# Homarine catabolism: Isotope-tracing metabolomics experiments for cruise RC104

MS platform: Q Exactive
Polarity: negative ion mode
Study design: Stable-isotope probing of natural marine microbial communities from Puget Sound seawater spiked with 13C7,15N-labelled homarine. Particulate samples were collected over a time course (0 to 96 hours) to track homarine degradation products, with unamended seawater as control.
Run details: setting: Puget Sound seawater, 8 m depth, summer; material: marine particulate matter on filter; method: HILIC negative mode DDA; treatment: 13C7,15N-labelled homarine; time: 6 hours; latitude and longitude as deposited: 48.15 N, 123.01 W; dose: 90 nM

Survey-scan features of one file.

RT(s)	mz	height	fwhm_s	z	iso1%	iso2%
184	95.0601	1.5e4	11	-	-	-
184	98.0346	1.4e4	9	-	-	-
184	108.0384	1.3e4	17	-	-	-
184	133.0395	1.3e4	9	-	-	-
184	125.9935	1.3e4	25	-	-	-
185	294.9032	3.0e4	67	-	-	-
186	159.0666	3.4e4	15	-	-	-
186	76.9867	3.3e4	5	-	-	-
186	61.0165	2.2e4	17	-	-	-
186	66.0084	1.8e4	12	-	-	-
186	160.0505	1.5e4	13	-	-	-
186	145.0858	1.3e4	48	-	-	-
189	212.0256	1.7e4	40	-	-	-
189	94.0366	1.2e4	20	-	-	-
190	212.1229	2.0e4	111	-	-	-
190	156.9954	1.8e4	52	-	-	-
190	95.9844	1.4e4	16	-	-	-
190	135.0346	1.3e4	50	-	-	-
191	229.0380	2.0e4	29	-	-	-
191	350.8696	1.5e4	15	-	-	-
193	61.1149	9.0e4	15	-	-	-
193	127.0024	4.6e4	22	-	-	-
193	126.9860	1.9e4	20	-	-	-
193	61.0020	1.7e4	49	-	-	-
193	185.0446	1.7e4	34	-	-	-
193	61.0038	1.5e4	17	-	-	-
194	117.0544	2.2e4	27	-	-	-
194	147.0188	1.2e4	10	-	-	-
196	127.0389	1.3e4	24	-	-	-
197	212.0167	3.7e4	21	-	-	-
197	61.0164	2.2e4	5	-	-	-
197	207.9443	1.7e4	83	-	-	-
198	76.9867	3.4e4	14	-	-	-
198	265.1571	1.3e4	49	-	-	-
200	265.1290	3.7e4	32	-	-	-
200	101.0231	1.5e4	38	-	-	-
201	101.0594	6.6e4	14	-	-	-
201	61.0360	4.7e4	12	-	-	-
201	150.0298	1.7e4	25	-	-	-
201	212.3615	1.6e4	21	-	-	-
201	211.7862	1.6e4	12	-	-	-
201	161.0821	1.6e4	14	-	-	-
201	164.0454	1.3e4	38	-	-	-
201	117.0185	1.3e4	8	-	-	-
203	120.0554	9.5e4	12	-	-	-
203	121.0506	7.1e4	9	-	-	-
203	131.0351	6.5e4	8	-	-	-
203	148.0505	6.2e4	9	-	-	-
203	133.0507	5.2e4	8	-	-	-
203	110.0347	5.1e4	10	-	-	-
203	118.0398	5.1e4	9	-	-	-
203	157.0509	4.4e4	10	-	-	-
203	122.0346	4.1e4	12	-	-	-
203	159.0666	3.9e4	12	-	-	-
203	96.0554	3.8e4	9	-	-	-
203	121.0395	3.0e4	9	-	-	-
203	61.0168	2.8e4	7	-	-	-
203	69.0081	2.0e4	10	-	-	-
203	108.0190	2.0e4	9	-	-	-
203	135.0664	1.9e4	28	-	-	-
203	116.0241	1.8e4	8	-	-	-
203	98.0346	1.7e4	10	-	-	-
203	144.0191	1.5e4	16	-	-	-
203	162.0774	1.4e4	13	-	-	-
204	105.0445	8.1e4	12	-	-	-
204	130.0398	6.4e4	9	-	-	-
204	146.0712	3.2e4	13	-	-	-
204	93.0080	2.3e4	14	-	-	-
204	189.0769	2.1e4	9	-	-	-
204	212.0265	1.9e4	15	-	-	-
204	172.0618	1.8e4	26	-	-	-
204	312.0109	1.8e4	33	-	-	-
204	146.0348	1.5e4	16	-	-	-
204	96.9104	1.3e4	31	-	-	-
206	110.0235	1.5e4	9	-	-	-
207	167.0009	1.9e4	11	-	-	-
207	198.9536	1.3e4	42	-	-	-
207	334.8957	1.3e4	32	-	-	-
209	61.1149	9.0e4	5	-	-	-
209	145.0508	6.4e4	4	-	-	-
209	212.8738	4.5e4	24	-	-	-
209	154.9463	1.5e4	46	-	-	-
209	119.0238	1.4e4	29	-	-	-
210	211.2790	4.3e4	17	-	-	-
210	212.0171	3.9e4	42	-	-	-
211	126.9038	2.2e4	29	-	-	-
214	196.9098	7.1e4	24	-	-	-
214	138.9403	1.9e4	54	-	-	-
214	99.0074	1.5e4	64	-	-	-
215	172.9569	4.0e4	101	-	-	-
216	147.0662	2.9e4	8	-	-	-
216	157.0508	2.7e4	10	-	-	-
218	80.9638	6.6e4	173	-	-	-
218	61.0360	3.2e4	24	-	-	-
218	61.0165	2.0e4	10	-	-	-
218	110.0428	1.6e4	13	-	-	-
218	88.0027	1.3e4	21	-	-	-
219	152.0012	1.7e4	12	-	-	-
220	145.0508	5.9e4	8	-	-	-
220	212.1310	4.0e4	83	-	-	-
220	61.9980	2.9e4	24	-	-	-
220	146.0712	2.4e4	12	-	-	-
220	159.0664	2.3e4	15	-	-	-
220	147.0663	2.1e4	12	-	-	-
222	102.0183	1.8e4	23	-	-	-
223	211.2792	4.3e4	32	-	-	-
223	151.0059	2.0e4	24	-	-	-
223	109.0281	1.8e4	24	-	-	-
223	158.9553	1.6e4	86	-	-	-
224	82.0285	7.4e4	17	-	-	-
224	145.0509	6.9e4	21	-	-	-
224	133.0507	4.4e4	17	-	-	-
224	110.0347	3.8e4	20	-	-	-
224	122.0347	3.5e4	15	-	-	-
224	76.9867	2.2e4	7	-	-	-
224	211.0618	1.4e4	11	-	-	-
224	198.0778	1.4e4	9	-	-	-
225	111.0551	4.8e4	12	-	-	-
225	138.0661	3.5e4	9	-	-	-
225	131.0351	3.5e4	17	-	-	-
225	134.0711	2.1e4	22	-	-	-
225	128.0341	1.6e4	36	-	-	-
225	182.9304	1.5e4	57	-	-	-
225	139.0501	1.4e4	12	-	-	-
225	115.0052	1.3e4	40	-	-	-
225	83.0125	1.3e4	22	-	-	-
227	143.0338	2.7e4	21	-	-	-
229	153.0182	3.1e4	25	-	-	-
229	212.0188	2.9e4	21	-	-	-
229	250.0364	1.2e4	24	-	-	-
231	166.9564	4.5e4	148	-	-	-
231	215.0553	2.1e4	36	-	-	-
231	63.9912	1.5e4	29	-	-	-
232	61.1149	6.8e4	9	-	-	-
232	61.0162	1.7e4	16	-	-	-
232	61.0026	1.6e4	57	-	-	-
232	191.0552	1.4e4	33	-	-	-
232	156.0556	1.4e4	42	-	-	-
232	143.0814	1.2e4	17	-	-	-
234	133.0508	4.7e4	15	-	-	-
234	157.0508	3.0e4	4	-	-	-
234	105.9881	1.6e4	17	-	-	-
234	134.8650	1.6e4	20	-	-	-
234	198.9537	1.2e4	10	-	-	-
235	139.9165	1.3e4	24	-	-	-
236	186.1127	7.0e4	28	-	-	-
238	150.9212	5.0e4	20	-	-	-
238	173.0446	2.8e4	25	-	-	-
238	227.1032	2.3e4	27	-	-	-
238	215.0992	1.7e4	18	-	-	-
239	145.0131	2.4e4	17	-	-	-
239	189.0762	2.1e4	23	-	-	-
240	198.0779	1.7e4	10	-	-	-
240	89.0132	1.4e4	10	-	-	-
240	61.0205	1.3e4	37	-	-	-
241	234.0695	2.2e4	30	-	-	-
241	127.0388	1.5e4	27	-	-	-
241	160.0142	1.3e4	44	-	-	-
243	145.0859	1.5e4	33	-	-	-
243	200.0307	1.4e4	16	-	-	-
244	148.9232	5.1e4	21	-	-	-
244	61.0027	1.7e4	83	-	-	-
244	61.0257	1.6e4	50	-	-	-
246	61.0361	3.8e4	25	-	-	-
246	103.9976	3.2e4	63	-	-	-
246	212.3616	1.5e4	15	-	-	-
247	160.9532	1.5e4	31	-	-	-
248	61.1149	7.6e4	16	-	-	-
248	355.1870	1.9e4	69	-	-	-
250	148.0505	7.5e4	9	-	-	-
250	68.0129	6.8e4	8	-	-	-
250	124.0504	6.6e4	8	-	-	-
250	122.0347	6.4e4	9	-	-	-
250	171.0666	6.1e4	8	-	-	-
250	107.0238	6.0e4	9	-	-	-
250	147.0664	5.8e4	10	-	-	-
250	159.0664	5.8e4	6	-	-	-
250	138.0661	5.1e4	8	-	-	-
250	93.0081	3.6e4	9	-	-	-
250	111.0187	3.0e4	21	-	-	-
250	177.0773	3.0e4	33	-	-	-
250	135.0665	2.2e4	9	-	-	-
250	127.0501	2.1e4	9	-	-	-
250	74.0234	1.9e4	27	-	-	-
250	272.0184	1.8e4	40	-	-	-
250	164.0456	1.7e4	18	-	-	-
251	105.0445	9.9e4	8	-	-	-
251	123.0551	8.8e4	8	-	-	-
251	141.0002	7.7e4	92	-	-	-
251	130.0398	7.2e4	7	-	-	-
251	131.0351	6.3e4	9	-	-	-
251	150.0662	6.1e4	8	-	-	-
251	118.0398	5.9e4	9	-	-	-
251	95.0237	4.8e4	8	-	-	-
251	144.0556	3.0e4	13	-	-	-
251	212.0283	1.3e4	12	-	-	-
251	113.0344	1.3e4	40	-	-	-
252	136.0505	8.5e4	9	-	-	-
252	134.0348	7.8e4	9	-	-	-
252	121.0507	7.5e4	7	-	-	-
252	133.0508	7.2e4	8	-	-	-
252	111.0551	6.5e4	8	-	-	-
252	110.0347	5.6e4	8	-	-	-
252	163.0615	5.5e4	5	-	-	-
252	157.0509	5.3e4	15	-	-	-
252	186.0776	4.9e4	11	-	-	-
252	175.0615	3.7e4	12	-	-	-
252	125.0344	2.8e4	28	-	-	-
252	121.0282	2.7e4	25	-	-	-
252	215.0820	2.3e4	74	-	-	-
252	154.9463	1.8e4	40	-	-	-
252	202.0727	1.6e4	13	-	-	-
252	84.0442	1.4e4	13	-	-	-
253	101.9795	2.6e4	94	-	-	-
253	134.8650	1.6e4	17	-	-	-
253	139.0501	1.6e4	27	-	-	-
255	112.9703	2.1e4	22	-	-	-
255	61.0059	1.6e4	13	-	-	-
255	289.0926	1.6e4	58	-	-	-
255	194.9389	1.5e4	45	-	-	-
256	238.1275	2.0e4	36	-	-	-
256	281.2482	1.9e4	49	-	-	-
258	159.0664	2.7e4	5	-	-	-
258	109.0047	1.3e4	27	-	-	-
259	159.0288	1.8e4	24	-	-	-
259	147.0189	1.6e4	19	-	-	-
259	104.9267	1.5e4	25	-	-	-
259	310.8775	1.3e4	12	-	-	-
259	171.0289	1.3e4	16	-	-	-
260	235.9531	1.5e4	89	-	-	-
260	195.9525	1.2e4	10	-	-	-
262	61.1149	7.7e4	16	-	-	-
262	211.2792	4.2e4	11	-	-	-
262	200.0017	3.1e4	21	-	-	-
262	63.9912	1.4e4	10	-	-	-
262	294.1788	1.4e4	36	-	-	-
263	123.0188	1.2e4	28	-	-	-
264	160.9715	2.0e4	20	-	-	-
264	136.8619	1.3e4	29	-	-	-
265	141.0002	7.6e4	8	-	-	-
265	167.9307	4.8e4	40	-	-	-
267	98.9477	8.4e4	148	-	-	-
268	133.0508	5.6e4	16	-	-	-
268	121.0507	4.7e4	20	-	-	-
268	133.9435	1.5e4	22	-	-	-
268	211.0664	1.5e4	46	-	-	-
268	157.0107	1.4e4	22	-	-	-
268	98.9325	1.3e4	36	-	-	-
268	103.9189	1.3e4	17	-	-	-
270	145.0508	1.1e5	11	-	-	-
270	120.0554	9.6e4	14	-	-	-
270	118.0398	5.9e4	9	-	-	-
270	131.0351	5.4e4	18	-	-	-
270	150.0662	5.2e4	18	-	-	-
270	130.0398	5.2e4	7	-	-	-
270	147.0665	3.8e4	16	-	-	-
270	186.0776	3.7e4	15	-	-	-
270	134.0712	3.3e4	15	-	-	-
270	162.0662	2.9e4	13	-	-	-
270	173.0820	2.6e4	11	-	-	-
270	169.9278	2.4e4	21	-	-	-
270	121.0395	1.9e4	20	-	-	-
270	165.0772	1.8e4	15	-	-	-
270	150.0298	1.3e4	17	-	-	-
271	214.0093	1.3e4	12	-	-	-
271	128.0341	1.2e4	8	-	-	-
272	141.0003	7.7e4	48	-	-	-
272	155.0009	5.7e4	25	-	-	-
272	122.0347	3.7e4	11	-	-	-
272	152.0454	1.3e4	16	-	-	-
274	212.0173	3.7e4	47	-	-	-
275	107.0431	6.8e4	20	-	-	-
275	159.0666	3.9e4	18	-	-	-
275	144.0556	2.5e4	13	-	-	-
275	178.5279	2.0e4	32	-	-	-
275	172.0619	1.7e4	27	-	-	-
275	189.0771	1.6e4	19	-	-	-
275	153.0546	1.2e4	16	-	-	-
276	185.0117	3.5e4	19	-	-	-
276	207.0883	3.5e4	21	-	-	-
276	61.0255	1.4e4	45	-	-	-
276	198.9537	1.2e4	13	-	-	-
279	103.0387	3.5e4	25	-	-	-
280	61.1150	9.9e4	8	-	-	-
280	213.0113	7.1e4	44	-	-	-
280	357.0613	6.4e4	47	-	-	-
280	212.8742	5.6e4	16	-	-	-
280	211.2791	5.1e4	16	-	-	-
280	173.0825	1.3e4	11	-	-	-
282	147.0188	1.2e4	33	-	-	-
283	145.0508	5.9e4	6	-	-	-
284	358.0646	1.5e4	26	-	-	-
285	213.5128	3.0e4	16	-	-	-
285	182.9304	1.6e4	49	-	-	-
287	178.0262	6.7e4	38	-	-	-
287	132.8667	4.5e4	105	-	-	-
287	61.0166	2.5e4	9	-	-	-
287	160.9532	1.6e4	61	-	-	-
290	139.0059	8.3e4	21	-	-	-
290	122.9663	7.7e4	69	-	-	-
290	90.9700	6.1e4	81	-	-	-
295	120.0554	1.0e5	23	-	-	-
295	148.0505	8.0e4	9	-	-	-
295	118.0398	7.4e4	9	-	-	-
295	110.0347	6.6e4	21	-	-	-
295	131.0350	6.6e4	6	-	-	-
295	157.0509	6.5e4	8	-	-	-
295	121.0507	6.5e4	21	-	-	-
295	133.0508	6.0e4	8	-	-	-
295	96.0554	5.6e4	8	-	-	-
295	159.0666	5.4e4	8	-	-	-
295	122.0347	5.3e4	9	-	-	-
295	107.0238	5.2e4	17	-	-	-
295	147.0665	5.1e4	8	-	-	-
295	163.0615	4.7e4	12	-	-	-
295	186.0776	4.6e4	9	-	-	-
295	93.0081	3.2e4	9	-	-	-
295	146.0712	3.2e4	26	-	-	-
295	173.0825	3.1e4	5	-	-	-
295	108.0191	2.7e4	16	-	-	-
295	119.0602	2.6e4	9	-	-	-
295	61.0159	2.5e4	12	-	-	-
295	177.0773	2.3e4	32	-	-	-
295	135.0552	2.2e4	10	-	-	-
295	90.0084	2.1e4	50	-	-	-
295	146.0349	1.9e4	30	-	-	-
295	110.0428	1.7e4	37	-	-	-
295	123.0188	1.7e4	11	-	-	-
295	187.0606	1.6e4	16	-	-	-
295	156.0556	1.6e4	10	-	-	-
296	108.9952	2.1e4	26	-	-	-
296	61.0147	2.1e4	48	-	-	-
297	124.0504	5.4e4	13	-	-	-
297	108.0554	2.5e4	11	-	-	-
297	184.0066	1.4e4	35	-	-	-
299	178.8143	1.7e4	76	-	-	-
299	156.9954	1.5e4	47	-	-	-
299	136.8620	1.5e4	41	-	-	-
300	121.0282	1.9e4	13	-	-	-
300	198.9537	1.3e4	24	-	-	-
301	160.0142	1.4e4	28	-	-	-
301	101.0231	1.2e4	40	-	-	-
303	95.0125	1.2e4	30	-	-	-
304	94.9125	1.2e4	21	-	-	-
306	172.9569	4.4e4	69	-	-	-
306	159.0666	4.4e4	22	-	-	-
306	212.1317	3.8e4	38	-	-	-
306	151.0059	2.1e4	22	-	-	-
306	115.0056	1.7e4	46	-	-	-
306	95.9844	1.4e4	19	-	-	-
307	145.0509	9.6e4	17	-	-	-
307	92.0241	9.2e4	23	-	-	-
307	96.9761	7.1e4	239	-	-	-
307	221.1539	5.7e4	211	-	-	-
307	211.2790	5.2e4	25	-	-	-
307	65.9972	3.3e4	16	-	-	-
307	194.9389	1.4e4	49	-	-	-
307	152.0455	1.3e4	16	-	-	-
309	246.9293	2.0e4	28	-	-	-
309	61.0203	1.5e4	37	-	-	-
310	134.0460	4.6e4	24	-	-	-
310	171.0667	4.2e4	11	-	-	-
310	134.8637	2.5e4	48	-	-	-
312	212.0177	3.9e4	38	-	-	-
312	71.0125	1.9e4	21	-	-	-
312	157.0108	1.4e4	26	-	-	-
313	93.0000	7.2e4	18	-	-	-
313	292.1916	2.2e4	79	-	-	-
315	215.0993	2.7e4	47	-	-	-
315	163.0754	2.3e4	24	-	-	-
315	157.0859	1.4e4	33	-	-	-
318	207.0656	9.9e4	31	1	16	-
318	141.0002	6.8e4	5	-	-	-
319	61.0167	3.1e4	18	-	-	-
320	126.9038	7.7e4	14	-	-	-
320	61.1149	7.4e4	6	-	-	-
320	61.0361	3.8e4	13	-	-	-
320	108.0554	2.1e4	12	-	-	-
320	189.0772	1.7e4	28	-	-	-
320	172.0969	1.6e4	6	-	-	-
320	211.0664	1.3e4	15	-	-	-
320	149.0597	1.3e4	23	-	-	-
321	107.0431	6.2e4	5	-	-	-
321	131.0351	5.0e4	5	-	-	-
321	133.0507	5.0e4	5	-	-	-
321	130.0398	4.6e4	5	-	-	-
321	147.0665	3.0e4	7	-	-	-
321	134.8649	1.9e4	55	-	-	-
321	165.0772	1.6e4	42	-	-	-
321	162.0775	1.5e4	12	-	-	-
321	273.9167	1.3e4	10	-	-	-
321	167.9516	1.3e4	29	-	-	-
323	207.9444	3.2e4	7	-	-	-
324	61.0131	1.8e4	33	-	-	-
326	101.9795	4.2e4	78	-	-	-
326	252.9298	2.1e4	12	-	-	-
326	235.9531	2.0e4	17	-	-	-
326	61.0020	2.0e4	50	-	-	-
326	211.0618	1.3e4	16	-	-	-
328	61.0040	1.5e4	13	-	-	-
